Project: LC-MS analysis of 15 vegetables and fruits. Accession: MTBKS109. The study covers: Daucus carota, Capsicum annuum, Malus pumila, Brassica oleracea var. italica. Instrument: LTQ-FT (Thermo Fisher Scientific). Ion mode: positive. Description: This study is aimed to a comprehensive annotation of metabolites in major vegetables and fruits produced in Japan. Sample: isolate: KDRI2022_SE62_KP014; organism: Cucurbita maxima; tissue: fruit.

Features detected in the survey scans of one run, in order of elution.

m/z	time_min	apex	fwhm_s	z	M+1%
440.268	100.50	5.5e3	30	-	-
615.409	100.54	1.8e4	31	-	-
363.311	100.54	1.8e4	12	-	-
1250.147	100.54	1.8e4	36	-	-
658.523	100.54	1.4e4	49	-	-
583.412	100.54	7.2e3	49	-	-
737.220	100.54	7.1e3	24	-	-
553.435	100.59	7.3e3	31	-	-
422.238	100.59	6.3e3	31	-	-
319.284	100.64	1.2e4	12	-	-
350.326	100.64	1.2e4	21	-	-
1072.329	100.64	1.1e4	21	-	-
628.195	100.64	1.0e4	68	-	-
549.619	100.64	6.5e3	56	-	-
346.285	100.64	5.7e3	23	-	-
412.256	100.64	5.3e3	33	-	-
450.269	100.70	9.3e3	31	-	-
464.286	100.70	8.5e3	50	-	-
492.552	100.70	6.9e3	60	-	-
414.233	100.70	5.1e3	27	-	-
961.846	100.75	4.7e4	17	-	-
355.285	100.75	2.5e4	20	-	-
614.485	100.75	2.1e4	25	1	45
738.483	100.75	2.1e4	14	-	-
427.378	100.75	1.1e4	38	-	-
410.241	100.75	9.7e3	48	-	-
687.184	100.75	9.5e3	31	-	-
391.284	100.75	9.5e3	158	-	-
408.277	100.75	6.8e3	49	-	-
632.348	100.75	6.5e3	20	-	-
554.315	100.75	6.0e3	48	-	-
490.288	100.75	5.3e3	28	-	-
964.824	100.80	1.7e4	90	-	-
407.279	100.80	1.6e4	18	-	-
470.264	100.80	6.7e3	35	-	-
540.300	100.80	5.2e3	25	-	-
751.765	100.87	1.0e4	38	-	-
671.548	100.87	9.6e3	31	-	-
522.294	100.87	8.2e3	45	-	-
468.283	100.87	7.9e3	64	-	-
528.298	100.87	6.6e3	32	-	-
611.603	100.87	6.6e3	42	-	-
249.206	100.95	1.4e4	69	-	-
967.418	100.95	1.2e4	29	-	-
615.790	100.95	1.1e4	101	-	-
702.544	100.95	9.7e3	49	-	-
571.465	100.95	8.5e3	41	-	-
601.422	101.00	2.4e4	23	1	35
336.326	101.00	2.0e4	23	-	-
494.295	101.00	6.2e3	62	-	-
675.467	101.00	5.4e3	20	-	-
617.421	101.06	2.5e4	23	-	-
748.639	101.06	2.0e4	106	-	-
674.480	101.06	1.8e4	67	-	-
509.406	101.06	7.1e3	23	-	-
439.384	101.06	6.4e3	31	-	-
430.319	101.06	5.0e3	28	-	-
431.352	101.12	1.3e4	48	-	-
421.351	101.12	1.0e4	28	-	-
452.287	101.12	7.1e3	41	-	-
558.321	101.12	6.0e3	23	-	-
620.358	101.12	4.6e3	35	-	-
954.847	101.17	1.3e4	40	-	-
466.266	101.17	8.4e3	110	-	-
394.350	101.17	7.5e3	51	-	-
343.267	101.17	6.4e3	36	-	-
394.356	101.22	5.7e3	37	-	-
612.645	101.27	2.1e4	18	-	-
377.326	101.27	1.5e4	33	-	-
552.310	101.27	1.4e4	26	-	-
1120.600	101.27	1.3e4	18	-	-
610.565	101.33	1.5e4	101	-	-
847.059	101.33	1.0e4	53	-	-
524.307	101.33	8.0e3	66	-	-
496.421	101.33	6.4e3	29	-	-
436.307	101.39	1.7e4	10	-	-
520.582	101.39	1.4e4	290	-	-
482.288	101.39	7.8e3	23	-	-
364.343	101.39	7.8e3	38	-	-
408.369	101.39	6.0e3	33	-	-
653.485	101.39	5.5e3	72	-	-
670.622	101.39	5.2e3	22	-	-
375.269	101.43	3.9e4	13	1	33
843.094	101.43	2.2e4	37	-	-
751.774	101.43	8.1e3	20	-	-
239.212	101.43	7.1e3	72	-	-
350.326	101.43	6.7e3	20	-	-
568.337	101.43	5.6e3	19	-	-
338.342	101.47	1.4e4	188	-	-
664.456	101.47	6.6e3	51	-	-
570.459	101.51	2.9e4	31	1	30
562.952	101.51	1.0e4	28	-	-
420.263	101.51	5.7e3	34	-	-
601.424	101.56	2.2e4	25	1	42
635.426	101.56	9.2e3	20	-	-
955.842	101.56	6.8e3	20	-	-
651.628	101.56	5.4e3	19	-	-
617.419	101.60	1.9e4	26	-	-
959.677	101.60	1.3e4	64	-	-
600.396	101.60	9.7e3	44	-	-
